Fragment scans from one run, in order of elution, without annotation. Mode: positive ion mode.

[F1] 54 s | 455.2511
strong (>30%): 59.063 455.252

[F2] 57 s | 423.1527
strong (>30%): 423.155
medium (5-30%): 349.090 350.094 406.160
weak (<5%): 175.010 176.022 293.040 294.040 350.123 406.178

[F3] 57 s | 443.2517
strong (>30%): 59.062 443.255
medium (5-30%): 119.085
weak (<5%): 147.069 147.116 204.939 260.952 398.212

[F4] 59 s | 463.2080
strong (>30%): 463.211
medium (5-30%): 59.063 381.105
weak (<5%): 227.024 415.200 417.667 422.168 446.128 446.153

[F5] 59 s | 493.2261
strong (>30%): 493.226
medium (5-30%): 59.063 195.035 420.225
weak (<5%): 116.968 363.162 363.189 387.196 432.957 435.177

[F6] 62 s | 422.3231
strong (>30%): 349.096 405.159 422.325
medium (5-30%): 85.029 175.014 293.034
weak (<5%): 195.034 219.171 231.076 363.262

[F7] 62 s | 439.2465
strong (>30%): 119.086 261.112 439.245
medium (5-30%): 133.064 214.950 252.915 256.959 299.266 376.952 379.009

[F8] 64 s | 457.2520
strong (>30%): 337.201 355.220 440.269 457.258
medium (5-30%): 59.063 133.100 161.133 180.980 198.990 396.988

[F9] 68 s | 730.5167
strong (>30%): 274.274 415.215 590.315 730.526
medium (5-30%): 119.087 334.306 432.229 432.245 435.151 531.239

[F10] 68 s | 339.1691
strong (>30%): 98.975 158.996 227.045 274.965 283.110
medium (5-30%): 128.061 129.069 177.009 219.016 278.951

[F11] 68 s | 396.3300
strong (>30%): 149.024 239.145 379.302 396.329
medium (5-30%): 89.061 101.058 133.085 177.113 261.146 379.208

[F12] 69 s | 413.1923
strong (>30%): 133.066 232.982 250.995 268.997 279.126 293.004 311.015
medium (5-30%): 148.890 353.066 371.028

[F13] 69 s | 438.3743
strong (>30%): 239.147 421.367 438.374
medium (5-30%): 89.061 133.086 257.970 304.116 378.133 421.252 421.338

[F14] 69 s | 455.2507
strong (>30%): 59.063 455.252
weak (<5%): 334.931

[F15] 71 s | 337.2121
strong (>30%): 59.063 337.210
medium (5-30%): 133.065 159.117 187.112 216.946 234.964 279.094
weak (<5%): 277.023 319.222

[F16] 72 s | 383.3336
strong (>30%): 59.063 133.063 231.099 249.111 301.139 322.978
medium (5-30%): 81.071 176.112 325.232 366.297

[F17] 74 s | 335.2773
strong (>30%): 59.065 256.966 274.981 335.276
medium (5-30%): 89.062 116.967 149.018 195.032

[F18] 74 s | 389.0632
strong (>30%): 195.035
medium (5-30%): 116.968 329.007 371.052 389.066
weak (<5%): 134.981 152.988

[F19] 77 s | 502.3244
strong (>30%): 361.272
medium (5-30%): 59.063
weak (<5%): 147.118 203.180 330.274 484.270

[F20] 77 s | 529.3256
strong (>30%): 529.323
medium (5-30%): 59.063 388.283 469.164
weak (<5%): 195.037 217.012 335.135 340.286 386.266 469.245

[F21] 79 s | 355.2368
strong (>30%): 59.063 355.232
medium (5-30%): 119.087 199.077 267.001 338.212
weak (<5%): 59.088 243.073 270.975 299.139

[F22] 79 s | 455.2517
strong (>30%): 59.063 119.085 455.247
medium (5-30%): 198.978 261.106 342.023 404.032
weak (<5%): 216.946 314.265 343.986

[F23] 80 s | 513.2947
strong (>30%): 513.291
medium (5-30%): 59.063 217.014 319.147 453.152 454.229
weak (<5%): 319.159 379.101

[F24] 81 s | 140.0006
strong (>30%): 98.977
medium (5-30%): 54.990 56.966 116.989
weak (<5%): 122.043

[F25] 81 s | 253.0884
strong (>30%): 59.063 116.968 195.036
medium (5-30%): 134.978 253.089
weak (<5%): 88.937 114.952 152.988

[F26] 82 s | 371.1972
strong (>30%): 371.197
medium (5-30%): 159.020 215.082
weak (<5%): 57.072 71.051 83.050 147.116 211.053 266.999 355.070

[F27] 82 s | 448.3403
strong (>30%): 431.173
medium (5-30%): 223.051 279.112 319.049 335.178 375.110 413.110 448.340
weak (<5%): 266.999 271.207

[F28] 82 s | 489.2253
strong (>30%): 59.063 489.226
medium (5-30%): 59.076 119.085 195.027 429.063 472.275
weak (<5%): 268.976 415.209 431.174

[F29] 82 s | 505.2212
strong (>30%): 505.221
medium (5-30%): 59.062 193.228
weak (<5%): 135.018

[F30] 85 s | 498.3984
strong (>30%): 327.199 481.368 498.399
medium (5-30%): 89.061 133.085 177.110 184.073 185.078 186.078 243.232

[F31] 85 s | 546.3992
strong (>30%): 546.394
medium (5-30%): 184.072 291.230 403.232 529.368
weak (<5%): 89.062 133.085 247.205 459.246 529.266

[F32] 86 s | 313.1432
strong (>30%): 91.055 149.023 205.089
medium (5-30%): 149.036 163.069 268.255 271.941 313.146

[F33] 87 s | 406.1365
strong (>30%): 207.032 223.063 225.043 281.051 297.082 389.109
medium (5-30%): 149.045 167.054 299.061 355.071

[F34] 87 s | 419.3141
strong (>30%): 133.085 318.197 326.709 384.152 419.315
medium (5-30%): 89.059 149.024 177.111 216.944 338.968

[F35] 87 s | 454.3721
strong (>30%): 283.176 437.343 454.371
medium (5-30%): 89.061 133.084 149.022 177.111
weak (<5%): 199.202 221.144 393.301

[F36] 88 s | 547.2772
strong (>30%): 547.275
medium (5-30%): 59.063 184.072 195.038 383.143 530.378
weak (<5%): 119.084 403.234 425.160 512.163

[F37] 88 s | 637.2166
strong (>30%): 637.214
medium (5-30%): 59.063 195.046 602.164
weak (<5%): 265.329

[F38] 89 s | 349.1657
strong (>30%): 307.972 349.163
medium (5-30%): 149.024 161.846 267.161 271.938 289.148 325.983
weak (<5%): 116.972 286.933

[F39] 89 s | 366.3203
strong (>30%): 195.122 349.292
medium (5-30%): 89.061 133.084 149.022 177.112 307.255 348.182
weak (<5%): 306.009 331.163

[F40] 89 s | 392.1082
strong (>30%): 209.026 226.060 271.942 331.968 332.158 341.020 357.056
medium (5-30%): 289.946 298.082 300.083

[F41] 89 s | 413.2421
strong (>30%): 59.064 232.982 250.994 293.004 311.018 353.023
medium (5-30%): 148.888 266.054 353.076 413.238

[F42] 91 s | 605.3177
strong (>30%): 605.316
medium (5-30%): 59.062 217.018 411.049
weak (<5%): 195.038 253.090 411.087 411.166 425.149 603.389

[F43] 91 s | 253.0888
strong (>30%): 59.063 116.968 195.036
medium (5-30%): 134.979 253.090
weak (<5%): 88.937 114.950 152.988

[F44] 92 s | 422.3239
strong (>30%): 363.248 422.325
medium (5-30%): 116.968 195.037 239.140 362.174 405.317
weak (<5%): 116.979 223.145 361.182

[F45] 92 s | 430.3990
strong (>30%): 59.062 119.083 413.224 430.397
medium (5-30%): 267.164 269.171 283.061 308.185 413.241 413.267

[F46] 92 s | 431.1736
strong (>30%): 195.034 237.083 431.172
medium (5-30%): 116.969 237.124 266.992 267.019 375.109 413.105
weak (<5%): 353.063

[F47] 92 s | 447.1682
strong (>30%): 195.037 253.088 267.163 447.165
medium (5-30%): 59.062 116.967 285.172 327.180 371.052 387.199

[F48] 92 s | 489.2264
strong (>30%): 489.223
medium (5-30%): 59.062 105.069 195.033
weak (<5%): 369.158

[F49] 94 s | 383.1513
strong (>30%): 119.084 130.933 207.035 223.066 225.044 262.956 278.970 357.017 383.149
medium (5-30%): 219.017

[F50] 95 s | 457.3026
strong (>30%): 59.063 256.962 296.294 314.979 396.994 399.365
medium (5-30%): 133.064 293.009 294.956 377.010

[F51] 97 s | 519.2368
strong (>30%): 459.243 460.245 519.236
medium (5-30%): 59.063 104.107 146.982 314.264 377.093 460.284
weak (<5%): 437.200

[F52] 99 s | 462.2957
strong (>30%): 445.190 462.296
medium (5-30%): 290.283 308.295 389.126 444.287
weak (<5%): 223.052 279.113 333.065 388.261

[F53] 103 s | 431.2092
strong (>30%): 431.209
medium (5-30%): 195.035 225.043 237.082
weak (<5%): 116.970 140.985 161.071 161.095 225.065 337.194

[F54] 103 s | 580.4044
strong (>30%): 522.352
medium (5-30%): 184.073 497.090 504.343 531.271 539.133 580.401
weak (<5%): 149.095 518.249 520.267

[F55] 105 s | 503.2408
strong (>30%): 503.236
medium (5-30%): 59.063 59.071 105.074 116.968 119.086 133.070 340.298 442.235 443.168

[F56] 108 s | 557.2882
strong (>30%): 195.036 557.289
medium (5-30%): 116.969 119.086 184.077 281.046 282.051 356.070 372.111 421.197

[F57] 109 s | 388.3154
strong (>30%): 59.063 129.053 371.231 371.302 388.310
medium (5-30%): 241.181 283.261 328.230 330.293 371.331

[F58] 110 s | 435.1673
strong (>30%): 165.032 183.041 229.003 435.165
medium (5-30%): 117.014 314.984 375.013 379.101 400.137 418.124

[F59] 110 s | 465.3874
strong (>30%): 235.148 331.143 465.382
medium (5-30%): 59.062 119.086 197.069 220.123 223.150 237.162 345.197

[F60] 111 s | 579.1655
strong (>30%): 549.148 579.164
medium (5-30%): 117.011 335.177 385.294 433.162 458.192 458.207 476.205 519.249

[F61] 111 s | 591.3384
strong (>30%): 591.339
medium (5-30%): 59.062 478.059 530.133 533.353 540.061
weak (<5%): 327.959 401.983 478.040 556.095

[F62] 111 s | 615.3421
strong (>30%): 615.342
medium (5-30%): 59.063 415.251 416.256
weak (<5%): 89.060 133.085 177.114 178.113 557.294 598.463

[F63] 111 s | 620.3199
strong (>30%): 560.294 620.324
medium (5-30%): 104.106 184.071 321.207 339.280 480.300 560.205
weak (<5%): 426.338 501.223

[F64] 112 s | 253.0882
strong (>30%): 59.063 116.968 195.036
weak (<5%): 114.952 134.978 152.989

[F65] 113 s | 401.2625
strong (>30%): 401.261
medium (5-30%): 281.176 289.065 296.953 299.185 343.189
weak (<5%): 238.882 341.087 343.197 366.197

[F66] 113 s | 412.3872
strong (>30%): 59.063 218.021 412.390
medium (5-30%): 189.160 217.019 232.987 293.004 310.969 374.305
weak (<5%): 335.304

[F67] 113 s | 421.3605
strong (>30%): 59.063 275.007 421.360
medium (5-30%): 154.933 198.962 256.997 257.004 320.191 338.202 361.020

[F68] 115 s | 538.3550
strong (>30%): 259.013 465.180 538.351
medium (5-30%): 147.019 184.073 195.045 409.114 480.344 521.186 521.237

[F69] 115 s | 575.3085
strong (>30%): 575.307
medium (5-30%): 59.063
weak (<5%): 119.087 195.039 422.213 424.212 459.171 558.298 573.474 573.550

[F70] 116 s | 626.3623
strong (>30%): 542.324 590.344 626.366
medium (5-30%): 276.066 464.317 524.306 529.335 566.263 572.322 608.354

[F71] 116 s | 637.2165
strong (>30%): 59.061 637.210
weak (<5%): 195.034

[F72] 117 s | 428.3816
strong (>30%): 309.277 428.376
medium (5-30%): 59.063 307.989 411.314
weak (<5%): 55.056 109.100 265.964 271.148 411.276

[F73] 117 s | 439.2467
strong (>30%): 319.192 439.245
medium (5-30%): 135.080 199.110 207.105 263.129 267.286 285.292 337.202 379.217

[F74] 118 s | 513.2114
strong (>30%): 457.149 513.210
medium (5-30%): 184.071 185.075 186.075
weak (<5%): 104.107 195.037 250.985 393.177 494.343

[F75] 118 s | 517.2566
strong (>30%): 517.255
medium (5-30%): 105.068 119.083 327.972 328.303 404.024 457.294 458.288 466.045 482.085

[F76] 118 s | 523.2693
strong (>30%): 59.062 523.267
medium (5-30%): 488.128
weak (<5%): 104.105 184.075 185.074 329.319 342.018 428.075 450.162

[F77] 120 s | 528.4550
strong (>30%): 133.085 327.200 328.204 329.205
medium (5-30%): 89.061 134.088 135.092 177.110 469.265 511.410

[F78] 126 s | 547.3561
strong (>30%): 59.063 547.356
weak (<5%): 195.035 427.010

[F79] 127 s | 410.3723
strong (>30%): 59.063 410.373
medium (5-30%): 149.023 167.032 393.225
weak (<5%): 239.145 279.157 352.331 374.294 375.249

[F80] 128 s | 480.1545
strong (>30%): 207.032 223.063 281.050 297.082 355.068 371.099
medium (5-30%): 225.042 299.060 445.116 463.127

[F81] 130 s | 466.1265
strong (>30%): 226.060 282.046 283.053 284.047 292.299 293.303 311.314 358.062 447.295 448.302

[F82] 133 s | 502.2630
strong (>30%): 441.201 502.261
medium (5-30%): 441.234 441.984 459.215
weak (<5%): 161.964 368.179 407.013 477.234 485.366

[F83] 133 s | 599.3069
strong (>30%): 531.270 599.307
medium (5-30%): 69.047 119.085 307.120 397.194 503.269 539.215
weak (<5%): 133.064 263.124

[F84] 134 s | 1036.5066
strong (>30%): 531.270 548.295 1036.502
medium (5-30%): 397.199
weak (<5%): 119.086 307.116 411.177 547.266

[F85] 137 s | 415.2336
strong (>30%): 295.193 313.203
medium (5-30%): 355.212 373.221 373.258
weak (<5%): 119.086 217.016 331.200

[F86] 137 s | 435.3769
strong (>30%): 59.063 435.379
medium (5-30%): 136.928 183.042 217.016 229.001 295.191 314.982 358.070 393.172

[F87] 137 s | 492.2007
strong (>30%): 161.096 225.043 281.050 297.083 363.170
medium (5-30%): 209.009 299.059 307.104 419.236 457.170

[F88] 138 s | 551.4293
strong (>30%): 295.194 313.205 534.287 551.431
medium (5-30%): 119.086 120.089 238.170 357.290 414.196 491.219

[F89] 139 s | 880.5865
strong (>30%): 531.272 548.295
medium (5-30%): 119.086 350.325 397.199 820.568 880.594
weak (<5%): 151.097 411.186 863.582

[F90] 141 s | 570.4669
strong (>30%): 570.465
medium (5-30%): 215.125 311.294 371.227
weak (<5%): 89.062 133.085 377.087 414.948 553.198 553.214

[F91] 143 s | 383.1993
strong (>30%): 383.196
medium (5-30%): 119.085 293.102
weak (<5%): 83.051 147.080 147.115 159.019 211.053 323.183 327.136

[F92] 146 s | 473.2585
strong (>30%): 281.050 455.156 473.260
medium (5-30%): 59.063 175.113 195.037 265.019 266.990 279.088 457.128

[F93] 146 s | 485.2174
strong (>30%): 429.156 485.214
medium (5-30%): 223.047 277.034 411.268
weak (<5%): 241.069 271.206 279.117 333.152 335.183

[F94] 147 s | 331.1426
strong (>30%): 220.125 235.148 331.146
medium (5-30%): 205.102 221.099 236.119 237.159 251.141 281.111 314.152

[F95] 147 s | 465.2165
strong (>30%): 220.121 235.148 237.166 331.142
medium (5-30%): 119.097 131.083 167.062 197.073 223.145 465.218

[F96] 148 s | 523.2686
strong (>30%): 523.268
medium (5-30%): 59.063 331.146 403.217 488.133
weak (<5%): 184.079 235.147 313.127 403.202 463.219

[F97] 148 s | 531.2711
strong (>30%): 119.085 531.271
medium (5-30%): 133.065 263.129 397.203 411.178
weak (<5%): 235.152 243.100 261.109 307.114

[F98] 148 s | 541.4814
strong (>30%): 133.086 327.200 328.203 524.420
medium (5-30%): 89.061 134.089 177.111 178.115
weak (<5%): 239.149 283.171

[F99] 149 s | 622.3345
strong (>30%): 622.338
medium (5-30%): 147.042 184.071 421.271 448.953 459.216 506.298 506.320 562.218
weak (<5%): 104.110

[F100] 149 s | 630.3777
strong (>30%): 281.053 595.127 630.370
medium (5-30%): 195.032 223.061 297.082 299.065 355.067 355.079 531.277

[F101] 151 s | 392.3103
strong (>30%): 271.941 319.297 336.326 357.297 375.311 392.308
medium (5-30%): 301.292 354.334 357.071 374.297

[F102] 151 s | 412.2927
strong (>30%): 218.021 376.318 412.293
medium (5-30%): 59.063 217.017
weak (<5%): 310.980

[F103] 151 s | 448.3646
strong (>30%): 59.063 448.362
medium (5-30%): 116.969 195.033 196.038 254.091
weak (<5%): 253.087 372.046 390.070 431.341

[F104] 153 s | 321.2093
strong (>30%): 321.209
medium (5-30%): 200.971 218.977
weak (<5%): 71.954 98.976 133.031 238.999 240.984 260.977 278.996

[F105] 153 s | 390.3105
strong (>30%): 116.968 195.036 196.039 319.298 336.322 355.071 372.057 390.308
medium (5-30%): 117.974 267.002

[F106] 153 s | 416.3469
strong (>30%): 299.157 399.250
medium (5-30%): 59.064 119.084 199.078 337.177

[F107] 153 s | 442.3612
strong (>30%): 322.213 340.222
medium (5-30%): 59.063 99.047 321.205 339.214 382.226 382.244 382.274 400.253

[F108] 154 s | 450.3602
strong (>30%): 195.036 433.148
medium (5-30%): 59.061 116.968 256.298 415.279 433.194 450.360
weak (<5%): 343.082 377.098

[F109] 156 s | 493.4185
strong (>30%): 493.415
medium (5-30%): 59.063 161.095 251.046 282.047 364.171 420.244 476.293
weak (<5%): 307.111 308.109

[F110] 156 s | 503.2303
strong (>30%): 147.021 321.023 377.094 433.158 503.225
medium (5-30%): 129.005 256.961 383.182

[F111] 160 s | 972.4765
strong (>30%): 637.302
medium (5-30%): 581.239 654.328 972.475
weak (<5%): 525.177

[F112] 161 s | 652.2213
strong (>30%): 635.285
medium (5-30%): 539.019 579.216 637.284 637.317
weak (<5%): 361.157 617.137 644.298 644.336

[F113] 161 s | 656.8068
strong (>30%): 583.245 639.307
medium (5-30%): 526.179 527.182 581.241 582.241 637.300
weak (<5%): 638.306 654.327 656.805

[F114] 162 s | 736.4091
strong (>30%): 736.404
medium (5-30%): 100.113
weak (<5%): 83.088 637.307 656.767 705.761 714.263 734.042

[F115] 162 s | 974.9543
strong (>30%): 637.301 659.283 974.954
medium (5-30%): 581.240 638.301 639.305 654.327
weak (<5%): 582.243 640.321 655.328

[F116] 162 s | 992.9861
strong (>30%): 637.301 695.350
medium (5-30%): 581.239 654.326 659.286
weak (<5%): 992.989

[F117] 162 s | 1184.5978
strong (>30%): 531.271 1184.588
medium (5-30%): 397.198 548.294 637.299
weak (<5%): 119.086 411.178 654.328

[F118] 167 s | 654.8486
strong (>30%): 581.238 637.301
medium (5-30%): 337.022 525.176
weak (<5%): 393.085 469.115 638.305

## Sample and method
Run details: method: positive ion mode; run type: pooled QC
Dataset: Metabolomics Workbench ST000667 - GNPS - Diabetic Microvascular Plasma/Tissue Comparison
